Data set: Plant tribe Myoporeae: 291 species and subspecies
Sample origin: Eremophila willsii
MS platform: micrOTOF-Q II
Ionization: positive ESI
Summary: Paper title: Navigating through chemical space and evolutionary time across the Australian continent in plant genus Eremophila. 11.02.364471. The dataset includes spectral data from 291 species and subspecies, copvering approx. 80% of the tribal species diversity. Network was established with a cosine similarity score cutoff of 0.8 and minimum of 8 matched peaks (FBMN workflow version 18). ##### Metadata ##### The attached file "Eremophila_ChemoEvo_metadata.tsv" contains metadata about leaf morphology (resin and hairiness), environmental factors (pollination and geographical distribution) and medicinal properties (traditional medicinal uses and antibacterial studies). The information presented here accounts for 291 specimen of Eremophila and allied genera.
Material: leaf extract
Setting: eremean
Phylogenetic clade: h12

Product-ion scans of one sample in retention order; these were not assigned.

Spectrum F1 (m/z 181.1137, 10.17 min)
peaks <- data.frame(mz_array = c(107.085, 93.070, 135.118, 121.101, 79.053, 163.111, 95.086, 91.052, 77.038, 81.070, 105.068, 145.103, 121.068, 139.074),
  intensity_array = c(100, 81, 56, 54, 48, 43, 41, 38, 24, 24, 22, 20, 19, 19))

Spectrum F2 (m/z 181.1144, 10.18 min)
peaks <- data.frame(mz_array = c(107.086, 93.070, 135.118, 121.100, 105.070, 91.054, 163.113, 95.087, 79.055, 145.101, 77.038, 121.063, 81.070, 119.086),
  intensity_array = c(100, 96, 50, 41, 36, 35, 27, 24, 23, 19, 19, 18, 17, 17))

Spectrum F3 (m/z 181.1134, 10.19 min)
peaks <- data.frame(mz_array = c(107.085, 93.071, 135.117, 121.101, 91.055, 79.055, 95.086, 81.070, 105.072, 163.112, 121.067, 67.055, 69.070, 77.038),
  intensity_array = c(100, 98, 69, 66, 40, 38, 38, 29, 29, 29, 25, 23, 21, 16))

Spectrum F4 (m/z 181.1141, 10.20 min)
peaks <- data.frame(mz_array = c(107.086, 93.070, 135.117, 121.099, 95.085, 91.053, 105.070, 79.055, 119.086, 145.102, 77.039, 81.069, 163.112, 139.075),
  intensity_array = c(100, 75, 70, 52, 36, 31, 30, 21, 21, 19, 18, 18, 17, 14))

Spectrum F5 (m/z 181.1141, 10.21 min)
peaks <- data.frame(mz_array = c(107.085, 93.071, 135.117, 79.054, 121.100, 91.055, 95.086, 163.111, 145.100, 105.071, 77.038, 121.064, 119.084, 81.070),
  intensity_array = c(100, 72, 53, 49, 40, 32, 31, 25, 22, 22, 19, 18, 17, 11))

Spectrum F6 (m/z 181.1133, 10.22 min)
peaks <- data.frame(mz_array = c(107.086, 93.071, 135.116, 91.055, 95.085, 121.100, 163.112, 79.054, 119.085, 145.101, 81.069, 97.064, 105.072, 109.098),
  intensity_array = c(100, 85, 52, 41, 41, 35, 34, 27, 21, 20, 17, 15, 14, 14))

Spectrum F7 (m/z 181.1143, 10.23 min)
peaks <- data.frame(mz_array = c(107.086, 93.069, 135.118, 121.101, 79.055, 163.113, 91.055, 105.068, 95.086, 81.069, 121.064, 77.039, 145.100, 119.086),
  intensity_array = c(100, 94, 62, 55, 42, 41, 39, 37, 35, 31, 30, 23, 20, 20))

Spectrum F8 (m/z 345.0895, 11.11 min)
peaks <- data.frame(mz_array = c(330.077, 331.084, 287.131, 329.068, 168.003, 260.109, 301.180, 332.074, 241.117, 213.099, 69.030, 125.099, 283.180, 167.077),
  intensity_array = c(100, 26, 8, 6, 6, 6, 5, 5, 5, 4, 4, 4, 4, 4))

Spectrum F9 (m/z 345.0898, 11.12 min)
peaks <- data.frame(mz_array = c(330.074, 331.079, 332.117, 287.138, 107.084, 93.070, 193.085, 301.077, 109.117, 168.008, 315.048, 258.183, 105.065, 229.076),
  intensity_array = c(100, 15, 7, 7, 5, 5, 5, 4, 4, 4, 4, 4, 3, 3))

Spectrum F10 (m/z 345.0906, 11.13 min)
peaks <- data.frame(mz_array = c(330.076, 331.082, 287.127, 169.011, 315.048, 329.068, 285.096, 283.168, 213.085, 332.078),
  intensity_array = c(100, 13, 13, 4, 4, 3, 3, 3, 3, 3))

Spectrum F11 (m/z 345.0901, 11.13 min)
peaks <- data.frame(mz_array = c(330.074, 331.078, 329.065, 329.170, 315.048, 175.070, 168.017, 327.075, 332.084, 121.036, 287.126, 287.162, 81.037, 185.096),
  intensity_array = c(100, 19, 6, 4, 3, 3, 3, 3, 3, 3, 2, 2, 2, 2))

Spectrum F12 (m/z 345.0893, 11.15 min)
peaks <- data.frame(mz_array = c(330.076, 331.078, 329.063, 332.079, 329.143, 299.090, 205.151, 243.115, 109.091, 301.076, 215.070, 169.013),
  intensity_array = c(100, 21, 9, 4, 4, 3, 2, 2, 2, 2, 2, 2))

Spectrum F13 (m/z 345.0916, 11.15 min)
peaks <- data.frame(mz_array = c(330.071, 331.079, 332.074, 168.007, 329.065, 287.124, 169.017, 159.112, 231.095, 269.060),
  intensity_array = c(100, 20, 7, 3, 3, 3, 2, 2, 2, 2))

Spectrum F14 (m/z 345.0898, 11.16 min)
peaks <- data.frame(mz_array = c(330.075, 331.077, 168.005, 109.106, 231.069, 329.066, 332.085, 221.090, 283.174, 315.052, 163.117, 230.055),
  intensity_array = c(100, 17, 4, 3, 3, 3, 3, 2, 2, 2, 2, 2))

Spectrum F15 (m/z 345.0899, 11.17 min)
peaks <- data.frame(mz_array = c(330.074, 331.077, 329.061, 109.103, 332.086, 298.204, 301.078, 169.018, 329.754, 230.083, 313.069),
  intensity_array = c(100, 24, 7, 4, 4, 3, 3, 3, 2, 2, 2))

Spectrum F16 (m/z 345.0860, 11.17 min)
peaks <- data.frame(mz_array = c(330.074, 331.078, 169.023, 329.074, 109.104, 231.070, 314.790, 315.042, 332.072, 316.049, 332.121, 111.064, 68.052, 315.082),
  intensity_array = c(100, 15, 5, 4, 4, 4, 4, 3, 3, 3, 3, 3, 3, 3))

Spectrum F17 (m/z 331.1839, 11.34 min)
peaks <- data.frame(mz_array = c(239.109, 213.090, 227.106, 257.115, 253.122, 240.109, 211.110, 69.071, 181.104, 229.120, 226.102, 231.102, 201.093, 295.171),
  intensity_array = c(100, 30, 24, 24, 23, 22, 21, 21, 21, 17, 17, 17, 17, 15))

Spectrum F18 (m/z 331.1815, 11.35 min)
peaks <- data.frame(mz_array = c(239.105, 227.107, 240.113, 213.092, 201.089, 83.085, 313.176, 215.111, 226.097, 257.123, 214.095, 211.076, 211.115, 181.100),
  intensity_array = c(100, 30, 28, 22, 22, 21, 21, 17, 17, 15, 15, 15, 13, 12))

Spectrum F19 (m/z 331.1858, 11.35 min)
peaks <- data.frame(mz_array = c(239.110, 201.092, 240.115, 211.107, 213.092, 209.100, 227.107, 295.170, 229.126, 257.117, 253.130, 269.160, 69.069, 203.103),
  intensity_array = c(100, 32, 30, 26, 24, 24, 24, 23, 21, 20, 18, 17, 16, 16))

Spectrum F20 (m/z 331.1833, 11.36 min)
peaks <- data.frame(mz_array = c(239.107, 213.087, 201.091, 229.129, 211.107, 295.166, 253.120, 240.111, 83.084, 209.095, 227.107, 225.092, 241.113, 215.104),
  intensity_array = c(100, 41, 40, 26, 24, 23, 23, 22, 20, 20, 19, 19, 18, 17))

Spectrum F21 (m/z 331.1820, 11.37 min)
peaks <- data.frame(mz_array = c(239.107, 213.091, 227.112, 201.091, 295.165, 211.112, 257.116, 229.121, 269.156, 313.173, 181.106, 83.086, 225.089, 240.116),
  intensity_array = c(100, 39, 28, 24, 20, 18, 15, 15, 14, 14, 13, 13, 12, 11))

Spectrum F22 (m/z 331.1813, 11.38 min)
peaks <- data.frame(mz_array = c(239.107, 201.088, 209.096, 211.110, 83.085, 213.092, 257.118, 240.111, 226.098, 227.107, 214.095, 269.156, 295.167, 313.183),
  intensity_array = c(100, 36, 24, 23, 23, 23, 18, 18, 17, 17, 17, 15, 15, 14))

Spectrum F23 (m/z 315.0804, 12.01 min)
peaks <- data.frame(mz_array = c(300.066, 301.070, 168.006, 302.088),
  intensity_array = c(100, 20, 7, 4))

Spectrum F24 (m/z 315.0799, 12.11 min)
peaks <- data.frame(mz_array = c(300.063, 301.068, 168.008, 302.076),
  intensity_array = c(100, 14, 4, 3))

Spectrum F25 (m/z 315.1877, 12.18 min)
peaks <- data.frame(mz_array = c(300.064, 241.119, 109.100, 301.069, 259.133, 81.069, 175.076, 189.094, 209.130, 149.059, 297.188, 215.113, 223.112, 213.130),
  intensity_array = c(100, 37, 26, 24, 21, 20, 20, 19, 19, 17, 17, 17, 17, 16))

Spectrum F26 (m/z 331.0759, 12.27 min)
peaks <- data.frame(mz_array = c(316.059, 201.092, 187.076, 241.123, 223.111, 297.185, 109.102, 215.102, 227.107, 195.118, 189.090, 317.062, 163.075, 315.193),
  intensity_array = c(100, 39, 33, 32, 25, 24, 23, 21, 19, 19, 19, 18, 16, 15))

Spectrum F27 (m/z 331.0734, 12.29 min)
peaks <- data.frame(mz_array = c(316.057, 241.127, 201.092, 215.108, 69.069, 317.064, 297.183, 187.075, 189.091, 223.114, 109.105, 195.112, 315.191, 175.074),
  intensity_array = c(100, 19, 18, 18, 16, 15, 14, 14, 14, 13, 9, 9, 8, 8))

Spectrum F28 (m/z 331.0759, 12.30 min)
peaks <- data.frame(mz_array = c(316.057, 189.093, 317.064, 241.124, 297.187, 187.075, 201.091, 215.103, 69.070, 223.112, 109.102, 211.109, 195.116, 157.066),
  intensity_array = c(100, 16, 16, 16, 14, 13, 11, 11, 10, 10, 8, 8, 7, 7))

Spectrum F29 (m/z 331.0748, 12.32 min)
peaks <- data.frame(mz_array = c(316.058, 201.092, 109.102, 241.125, 317.061, 215.107, 157.063, 175.074, 297.188, 187.077, 163.075, 69.069, 223.109, 229.112),
  intensity_array = c(100, 26, 24, 22, 21, 20, 20, 18, 16, 13, 13, 12, 9, 8))

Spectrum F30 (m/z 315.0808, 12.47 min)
peaks <- data.frame(mz_array = c(300.064, 301.062, 299.044, 241.119, 259.180, 262.158, 177.093, 285.042, 149.057, 313.122, 215.107, 93.076),
  intensity_array = c(100, 11, 6, 5, 4, 4, 4, 4, 4, 4, 4, 3))

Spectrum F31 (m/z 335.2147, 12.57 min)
peaks <- data.frame(mz_array = c(157.066, 175.076, 243.137, 189.091, 129.071, 187.077, 69.071, 299.196, 177.093, 171.080, 201.089, 137.057, 215.108, 217.122),
  intensity_array = c(100, 50, 44, 39, 34, 32, 31, 31, 30, 30, 29, 25, 21, 20))

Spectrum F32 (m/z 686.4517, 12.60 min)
peaks <- data.frame(mz_array = c(317.211, 335.225, 299.204, 318.212, 193.086, 352.253, 175.075, 300.206, 243.138, 353.249, 109.093, 201.101, 336.231, 333.194),
  intensity_array = c(100, 25, 23, 23, 22, 19, 7, 7, 5, 5, 4, 4, 4, 3))

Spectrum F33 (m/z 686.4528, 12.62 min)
peaks <- data.frame(mz_array = c(317.211, 193.086, 299.201, 335.224, 318.213, 352.248, 336.224, 300.205, 175.074, 355.190, 207.095, 201.095, 522.325, 353.255),
  intensity_array = c(100, 29, 27, 19, 17, 15, 10, 6, 6, 6, 5, 4, 4, 4))

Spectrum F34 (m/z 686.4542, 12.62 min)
peaks <- data.frame(mz_array = c(317.212, 335.222, 299.199, 193.086, 318.212, 352.254, 336.221, 300.208, 175.070, 353.249, 194.088, 315.191, 352.980, 333.194),
  intensity_array = c(100, 27, 23, 23, 19, 18, 8, 5, 4, 4, 4, 3, 3, 3))

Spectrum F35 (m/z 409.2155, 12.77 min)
peaks <- data.frame(mz_array = c(221.081, 313.180, 331.189, 203.072, 314.183, 332.201, 207.066, 222.087, 257.115, 247.093, 229.127, 189.057, 181.055, 235.094),
  intensity_array = c(100, 83, 70, 62, 22, 16, 13, 13, 13, 10, 9, 9, 9, 7))

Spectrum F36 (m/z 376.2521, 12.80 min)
peaks <- data.frame(mz_array = c(376.257, 302.186, 292.203, 209.135, 293.188, 358.268, 219.104, 275.231, 294.189, 210.111, 275.182, 302.324),
  intensity_array = c(100, 12, 8, 8, 5, 3, 3, 3, 3, 2, 2, 2))

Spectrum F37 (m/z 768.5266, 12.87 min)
peaks <- data.frame(mz_array = c(376.258, 393.286, 377.267, 394.284, 395.298, 378.261),
  intensity_array = c(100, 65, 22, 16, 4, 3))

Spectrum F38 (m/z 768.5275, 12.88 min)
peaks <- data.frame(mz_array = c(376.259, 393.290, 394.287, 377.267, 395.277),
  intensity_array = c(100, 60, 22, 16, 3))

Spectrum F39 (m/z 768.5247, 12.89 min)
peaks <- data.frame(mz_array = c(376.261, 393.285, 377.262, 394.292, 378.260, 377.406),
  intensity_array = c(100, 72, 27, 21, 3, 3))

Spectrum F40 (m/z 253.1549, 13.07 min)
peaks <- data.frame(mz_array = c(119.085, 105.071, 95.085, 81.072, 133.101, 147.122, 107.089, 120.086, 135.120, 109.102, 203.182, 123.115, 129.037, 121.097),
  intensity_array = c(100, 32, 17, 14, 13, 11, 11, 8, 7, 7, 6, 5, 5, 4))

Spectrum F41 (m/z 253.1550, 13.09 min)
peaks <- data.frame(mz_array = c(119.085, 105.070, 147.114, 203.176, 95.087, 121.101, 81.068, 133.100, 69.069, 107.087, 120.089, 149.135, 135.119, 93.068),
  intensity_array = c(100, 43, 23, 13, 12, 12, 11, 10, 8, 8, 8, 7, 5, 5))

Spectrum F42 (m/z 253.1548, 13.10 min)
peaks <- data.frame(mz_array = c(119.087, 147.114, 81.068, 105.069, 133.101, 109.102, 121.101, 203.180, 91.055, 106.076, 107.089, 93.076, 79.055, 123.122),
  intensity_array = c(100, 18, 18, 18, 17, 16, 10, 10, 8, 7, 6, 6, 6, 6))

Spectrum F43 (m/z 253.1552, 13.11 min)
peaks <- data.frame(mz_array = c(119.086, 105.070, 147.118, 107.086, 81.070, 120.087, 79.055, 133.100, 95.086, 121.101, 123.118, 203.177, 161.132, 109.100),
  intensity_array = c(100, 36, 19, 15, 14, 14, 13, 12, 12, 11, 10, 10, 8, 8))

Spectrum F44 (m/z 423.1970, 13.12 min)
peaks <- data.frame(mz_array = c(327.159, 345.171, 328.162, 95.086, 113.095, 219.067, 245.079, 346.172, 237.076, 215.067, 309.149, 109.101, 81.066, 229.079),
  intensity_array = c(100, 28, 23, 16, 15, 10, 8, 8, 7, 6, 6, 6, 5, 5))

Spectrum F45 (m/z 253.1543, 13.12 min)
peaks <- data.frame(mz_array = c(119.085, 105.071, 95.085, 81.069, 123.116, 253.156, 120.088, 133.099, 147.119, 203.184, 121.101, 107.089, 106.073, 67.057),
  intensity_array = c(100, 42, 21, 20, 15, 15, 12, 12, 12, 11, 11, 8, 7, 7))

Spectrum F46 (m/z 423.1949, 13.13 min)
peaks <- data.frame(mz_array = c(327.157, 345.169, 328.163, 95.087, 346.171, 243.062, 245.081, 231.066, 219.067, 314.142, 113.094, 329.187, 237.081, 299.155),
  intensity_array = c(100, 29, 24, 14, 9, 8, 6, 5, 5, 5, 5, 5, 5, 4))

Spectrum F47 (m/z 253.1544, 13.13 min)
peaks <- data.frame(mz_array = c(119.087, 105.072, 121.102, 81.069, 120.088, 95.086, 147.122, 253.157, 109.102, 123.117, 107.084, 137.131, 133.096, 161.133),
  intensity_array = c(100, 40, 18, 17, 16, 15, 13, 13, 11, 11, 10, 8, 6, 6))

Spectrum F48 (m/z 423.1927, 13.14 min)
peaks <- data.frame(mz_array = c(327.160, 345.168, 328.164, 95.085, 219.069, 346.189, 271.096, 245.090, 237.073, 67.057, 281.203, 376.255, 386.169, 207.068),
  intensity_array = c(100, 36, 22, 21, 13, 8, 7, 7, 6, 5, 5, 4, 4, 4))

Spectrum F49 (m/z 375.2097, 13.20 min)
peaks <- data.frame(mz_array = c(95.052, 83.050, 315.193, 201.128, 297.185, 173.128, 191.146, 202.131, 302.189, 96.055, 293.183, 67.057, 133.105, 119.086),
  intensity_array = c(100, 84, 67, 66, 46, 29, 29, 24, 23, 22, 22, 20, 19, 19))

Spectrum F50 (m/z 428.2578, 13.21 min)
peaks <- data.frame(mz_array = c(201.126, 297.178, 95.048, 375.212, 219.139, 237.146, 191.144, 113.097, 315.199, 95.083, 175.152, 133.102, 269.185, 209.149),
  intensity_array = c(100, 47, 38, 36, 35, 32, 32, 31, 28, 26, 25, 23, 23, 15))

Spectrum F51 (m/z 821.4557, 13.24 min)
peaks <- data.frame(mz_array = c(375.218, 393.229, 297.175, 333.209, 376.222, 113.096, 315.193, 309.165, 357.208, 394.233, 298.176, 175.145, 201.123, 358.206),
  intensity_array = c(100, 44, 40, 35, 32, 30, 26, 19, 19, 15, 13, 12, 11, 11))

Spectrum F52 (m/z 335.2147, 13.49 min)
peaks <- data.frame(mz_array = c(157.064, 189.093, 273.185, 187.075, 175.077, 163.077, 243.138, 69.070, 217.122, 177.092, 201.089, 203.110, 215.111, 171.081),
  intensity_array = c(100, 100, 99, 93, 84, 78, 77, 52, 52, 46, 40, 40, 39, 37))

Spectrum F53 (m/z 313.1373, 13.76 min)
peaks <- data.frame(mz_array = c(217.049, 231.064, 243.067, 213.051, 83.012, 173.061, 295.137, 69.070, 257.085, 239.068, 227.070, 95.085, 253.118, 159.050),
  intensity_array = c(100, 43, 37, 30, 30, 29, 28, 27, 27, 26, 26, 21, 19, 16))

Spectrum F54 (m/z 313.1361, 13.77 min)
peaks <- data.frame(mz_array = c(217.049, 69.070, 173.059, 243.066, 257.081, 231.066, 213.055, 83.011, 227.075, 159.045, 239.068, 95.086, 211.072, 253.125),
  intensity_array = c(100, 43, 38, 34, 31, 31, 27, 23, 21, 20, 19, 19, 18, 17))

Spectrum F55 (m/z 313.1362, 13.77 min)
peaks <- data.frame(mz_array = c(217.051, 213.056, 231.069, 95.086, 257.083, 173.061, 159.044, 83.012, 239.073, 243.068, 227.068, 69.072, 211.072, 253.118),
  intensity_array = c(100, 27, 27, 26, 24, 24, 21, 19, 19, 17, 16, 16, 15, 14))

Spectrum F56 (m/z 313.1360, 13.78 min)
peaks <- data.frame(mz_array = c(217.050, 173.059, 231.063, 69.070, 83.013, 243.065, 95.087, 239.068, 227.075, 213.055, 257.080, 253.118, 211.074, 218.053),
  intensity_array = c(100, 36, 35, 34, 25, 22, 21, 21, 17, 15, 15, 15, 14, 13))

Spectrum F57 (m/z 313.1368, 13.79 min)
peaks <- data.frame(mz_array = c(217.051, 231.064, 173.060, 243.066, 257.081, 227.072, 213.054, 69.070, 159.044, 239.070, 95.087, 215.071, 253.122, 313.140),
  intensity_array = c(100, 44, 37, 35, 34, 28, 28, 27, 26, 24, 23, 22, 20, 18))

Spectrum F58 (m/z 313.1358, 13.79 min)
peaks <- data.frame(mz_array = c(217.052, 213.055, 231.064, 69.071, 173.061, 257.083, 243.067, 227.072, 159.043, 295.133, 215.069, 239.072, 203.073, 228.085),
  intensity_array = c(100, 39, 38, 31, 27, 27, 26, 24, 24, 21, 20, 19, 16, 16))

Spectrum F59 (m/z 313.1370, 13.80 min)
peaks <- data.frame(mz_array = c(217.048, 243.066, 231.065, 173.062, 95.084, 257.082, 69.071, 213.056, 227.072, 83.012, 239.068, 218.054, 253.124, 201.057),
  intensity_array = c(100, 57, 46, 40, 37, 33, 29, 29, 25, 24, 24, 22, 20, 19))

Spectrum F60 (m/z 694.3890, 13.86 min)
peaks <- data.frame(mz_array = c(353.272, 261.222, 354.273, 262.225, 163.060, 243.210, 145.049, 163.147, 335.250, 95.086, 137.092, 180.100, 244.214, 336.253),
  intensity_array = c(100, 50, 29, 19, 17, 15, 12, 9, 8, 8, 7, 7, 6, 6))

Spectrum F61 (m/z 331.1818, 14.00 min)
peaks <- data.frame(mz_array = c(109.101, 67.053, 313.183, 243.121, 205.094, 211.075, 187.087, 229.082, 159.082, 257.116, 228.074, 193.103, 261.118, 95.082),
  intensity_array = c(100, 23, 16, 16, 15, 13, 12, 11, 10, 10, 9, 9, 9, 8))

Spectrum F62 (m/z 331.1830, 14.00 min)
peaks <- data.frame(mz_array = c(109.100, 187.078, 313.176, 205.085, 229.084, 159.083, 81.072, 243.113, 223.087, 211.121, 239.104, 217.109, 275.124, 67.055),
  intensity_array = c(100, 14, 14, 12, 12, 11, 9, 9, 7, 7, 7, 7, 6, 6))

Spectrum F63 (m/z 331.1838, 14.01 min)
peaks <- data.frame(mz_array = c(109.103, 67.053, 205.087, 313.178, 110.103, 83.085, 243.099, 159.084, 217.086, 231.103, 187.072, 261.113, 239.152, 199.069),
  intensity_array = c(100, 28, 27, 21, 18, 17, 17, 16, 14, 13, 12, 11, 11, 11))

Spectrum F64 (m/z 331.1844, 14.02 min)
peaks <- data.frame(mz_array = c(109.101, 313.181, 229.083, 67.055, 205.087, 243.103, 159.082, 331.189, 217.089, 110.106, 261.110, 187.075, 183.078, 211.074),
  intensity_array = c(100, 21, 19, 18, 17, 15, 15, 13, 10, 9, 9, 8, 8, 8))

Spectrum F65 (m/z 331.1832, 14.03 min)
peaks <- data.frame(mz_array = c(109.102, 313.178, 205.088, 67.053, 229.086, 110.107, 187.074, 217.087, 159.083, 243.099, 199.074, 83.086, 211.105, 231.099),
  intensity_array = c(100, 19, 18, 16, 14, 14, 10, 7, 7, 7, 7, 7, 6, 6))

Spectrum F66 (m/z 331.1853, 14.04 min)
peaks <- data.frame(mz_array = c(109.101, 205.085, 67.054, 331.188, 313.181, 110.105, 187.076, 229.090, 81.070, 201.087, 228.074, 211.109, 69.068, 243.100),
  intensity_array = c(100, 20, 16, 13, 12, 12, 12, 10, 7, 7, 7, 6, 6, 6))

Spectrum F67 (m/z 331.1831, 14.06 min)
peaks <- data.frame(mz_array = c(109.101, 313.182, 205.086, 229.085, 187.076, 331.184, 67.053, 159.082, 243.107, 110.103, 81.070, 69.069, 211.108, 223.105),
  intensity_array = c(100, 20, 18, 12, 11, 10, 9, 8, 8, 8, 7, 7, 7, 7))

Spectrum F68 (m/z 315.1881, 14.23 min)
peaks <- data.frame(mz_array = c(241.121, 223.113, 195.117, 242.123, 224.115, 213.094, 226.102, 211.073, 227.104, 196.119, 69.071, 197.136, 281.139, 224.177),
  intensity_array = c(100, 55, 36, 17, 11, 10, 7, 6, 5, 5, 5, 5, 5, 4))

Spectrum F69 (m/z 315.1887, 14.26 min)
peaks <- data.frame(mz_array = c(241.123, 223.112, 195.118, 242.126, 213.092, 224.116, 226.099, 196.124, 211.074, 228.120, 199.108, 241.197, 243.130, 227.103),
  intensity_array = c(100, 50, 40, 17, 10, 9, 8, 7, 4, 4, 3, 3, 3, 3))

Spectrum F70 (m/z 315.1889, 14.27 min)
peaks <- data.frame(mz_array = c(241.122, 223.113, 195.118, 242.126, 224.116, 213.092, 196.120, 226.096, 211.074, 227.106, 297.183, 228.113, 243.128),
  intensity_array = c(100, 48, 34, 14, 9, 7, 6, 5, 3, 2, 2, 2, 2))

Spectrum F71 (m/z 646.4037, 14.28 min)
peaks <- data.frame(mz_array = c(315.194, 241.123, 259.135, 316.200, 242.124, 260.132, 297.174, 332.226, 316.280, 315.298, 317.258),
  intensity_array = c(100, 74, 24, 15, 12, 7, 6, 6, 6, 5, 4))

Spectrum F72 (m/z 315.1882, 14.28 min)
peaks <- data.frame(mz_array = c(241.123, 223.112, 195.117, 242.127, 213.090, 224.115, 226.101, 196.118, 213.125, 228.112, 211.075, 227.105),
  intensity_array = c(100, 48, 35, 14, 11, 10, 6, 6, 3, 3, 2, 2))

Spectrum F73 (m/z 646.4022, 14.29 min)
peaks <- data.frame(mz_array = c(315.197, 241.121, 259.131, 316.197, 242.123, 297.183, 315.291, 316.318),
  intensity_array = c(100, 97, 44, 41, 19, 11, 9, 5))

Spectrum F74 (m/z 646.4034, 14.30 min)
peaks <- data.frame(mz_array = c(241.123, 315.198, 316.195, 259.130, 242.128, 297.205, 260.142, 317.206, 298.198),
  intensity_array = c(100, 77, 32, 30, 20, 6, 6, 5, 5))

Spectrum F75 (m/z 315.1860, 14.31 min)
peaks <- data.frame(mz_array = c(241.123, 223.113, 195.117, 242.127, 224.113, 213.092, 196.123, 226.097, 211.075, 215.109, 211.107, 243.130, 83.086, 69.069),
  intensity_array = c(100, 62, 46, 20, 13, 10, 7, 6, 4, 4, 4, 3, 3, 3))

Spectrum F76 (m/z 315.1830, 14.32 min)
peaks <- data.frame(mz_array = c(241.122, 223.112, 195.116, 242.127, 224.113, 213.092, 297.182, 226.097, 196.124, 211.079, 181.100, 243.136, 83.086, 215.110),
  intensity_array = c(100, 57, 31, 17, 10, 7, 6, 5, 5, 5, 4, 3, 2, 2))

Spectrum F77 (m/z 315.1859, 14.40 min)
peaks <- data.frame(mz_array = c(241.125, 223.113, 195.118, 242.126, 224.115, 213.093, 228.112, 196.126, 227.109, 226.108, 197.124, 297.186, 215.113, 225.129),
  intensity_array = c(100, 57, 33, 23, 17, 11, 6, 4, 4, 3, 3, 3, 3, 3))

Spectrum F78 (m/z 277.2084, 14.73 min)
peaks <- data.frame(mz_array = c(93.070, 79.055, 121.100, 135.116, 107.084, 81.071, 67.052, 95.086, 91.056, 94.073, 119.088, 69.071, 77.040, 133.099),
  intensity_array = c(100, 48, 47, 35, 34, 33, 26, 25, 23, 20, 17, 13, 10, 9))

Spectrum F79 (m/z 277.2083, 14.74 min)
peaks <- data.frame(mz_array = c(93.070, 79.053, 107.085, 91.053, 81.070, 121.100, 67.054, 95.086, 105.069, 135.120, 83.088, 94.074, 77.038, 149.133),
  intensity_array = c(100, 48, 40, 32, 31, 25, 18, 15, 13, 12, 11, 7, 6, 6))

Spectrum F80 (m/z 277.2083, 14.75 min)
peaks <- data.frame(mz_array = c(93.070, 79.054, 107.085, 95.086, 91.054, 121.101, 135.121, 67.053, 81.070, 105.070, 77.038, 94.073, 69.071, 83.085),
  intensity_array = c(100, 52, 39, 30, 28, 28, 23, 21, 19, 19, 14, 12, 9, 7))

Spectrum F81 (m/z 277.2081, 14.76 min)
peaks <- data.frame(mz_array = c(93.070, 79.054, 107.086, 121.101, 91.055, 81.068, 95.088, 135.114, 77.036, 67.054, 133.101, 105.071, 69.072, 109.105),
  intensity_array = c(100, 64, 47, 43, 33, 26, 20, 19, 18, 15, 12, 10, 10, 10))

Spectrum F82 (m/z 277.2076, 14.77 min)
peaks <- data.frame(mz_array = c(93.070, 79.055, 107.085, 121.101, 135.118, 67.055, 91.055, 109.100, 81.070, 95.084, 69.071, 105.069, 80.059, 119.083),
  intensity_array = c(100, 72, 63, 47, 36, 27, 26, 22, 21, 20, 17, 17, 17, 16))

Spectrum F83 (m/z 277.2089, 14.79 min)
peaks <- data.frame(mz_array = c(93.070, 79.054, 121.103, 107.086, 135.117, 81.069, 95.085, 67.053, 91.054, 77.037, 119.086, 105.067, 69.070, 109.104),
  intensity_array = c(100, 66, 41, 40, 30, 24, 22, 20, 19, 16, 12, 11, 10, 9))

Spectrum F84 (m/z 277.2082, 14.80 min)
peaks <- data.frame(mz_array = c(93.070, 79.054, 67.054, 121.101, 107.086, 81.070, 91.054, 95.086, 135.116, 133.102, 105.070, 109.098, 119.085, 77.038),
  intensity_array = c(100, 54, 33, 32, 31, 23, 21, 19, 18, 12, 10, 10, 10, 9))

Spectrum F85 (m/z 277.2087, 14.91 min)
peaks <- data.frame(mz_array = c(93.070, 79.055, 121.099, 107.087, 67.055, 91.054, 81.070, 135.118, 95.086, 109.100, 94.073, 119.088, 77.039, 199.110),
  intensity_array = c(100, 47, 41, 27, 25, 23, 22, 15, 8, 8, 8, 8, 7, 6))

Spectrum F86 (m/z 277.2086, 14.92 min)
peaks <- data.frame(mz_array = c(93.071, 79.054, 107.086, 91.055, 121.101, 81.071, 135.117, 95.085, 67.055, 105.068, 69.071, 94.075, 133.103, 83.086),
  intensity_array = c(100, 46, 35, 35, 29, 28, 20, 19, 16, 16, 10, 9, 9, 8))

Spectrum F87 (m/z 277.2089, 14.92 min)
peaks <- data.frame(mz_array = c(93.070, 79.055, 107.085, 121.102, 135.117, 91.055, 81.071, 119.085, 67.055, 69.068, 95.086, 109.099, 77.039, 133.106),
  intensity_array = c(100, 68, 42, 36, 31, 29, 22, 20, 18, 13, 10, 8, 8, 8))

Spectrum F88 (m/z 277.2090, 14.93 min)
peaks <- data.frame(mz_array = c(93.069, 79.053, 107.086, 67.054, 121.101, 81.069, 91.053, 135.117, 95.082, 119.086, 77.038, 94.073, 105.070, 97.100),
  intensity_array = c(100, 76, 59, 30, 28, 26, 26, 24, 14, 13, 12, 12, 10, 9))

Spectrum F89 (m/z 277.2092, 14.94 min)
peaks <- data.frame(mz_array = c(93.070, 79.054, 107.084, 121.101, 91.055, 135.117, 95.085, 81.070, 67.052, 77.038, 105.069, 69.072, 147.120, 109.102),
  intensity_array = c(100, 56, 36, 29, 24, 23, 21, 17, 14, 12, 11, 10, 10, 8))

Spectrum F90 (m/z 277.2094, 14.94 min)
peaks <- data.frame(mz_array = c(93.071, 107.086, 79.054, 81.071, 121.100, 135.117, 91.055, 95.086, 105.069, 94.071, 77.038, 133.102, 117.074, 80.058),
  intensity_array = c(100, 57, 54, 43, 35, 26, 25, 21, 19, 15, 14, 14, 11, 10))

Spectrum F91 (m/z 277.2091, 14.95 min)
peaks <- data.frame(mz_array = c(93.070, 79.054, 107.087, 91.053, 135.115, 121.103, 105.070, 95.086, 81.072, 109.102, 67.056, 77.038, 119.089, 69.069),
  intensity_array = c(100, 55, 36, 27, 26, 22, 16, 15, 13, 13, 13, 12, 11, 11))
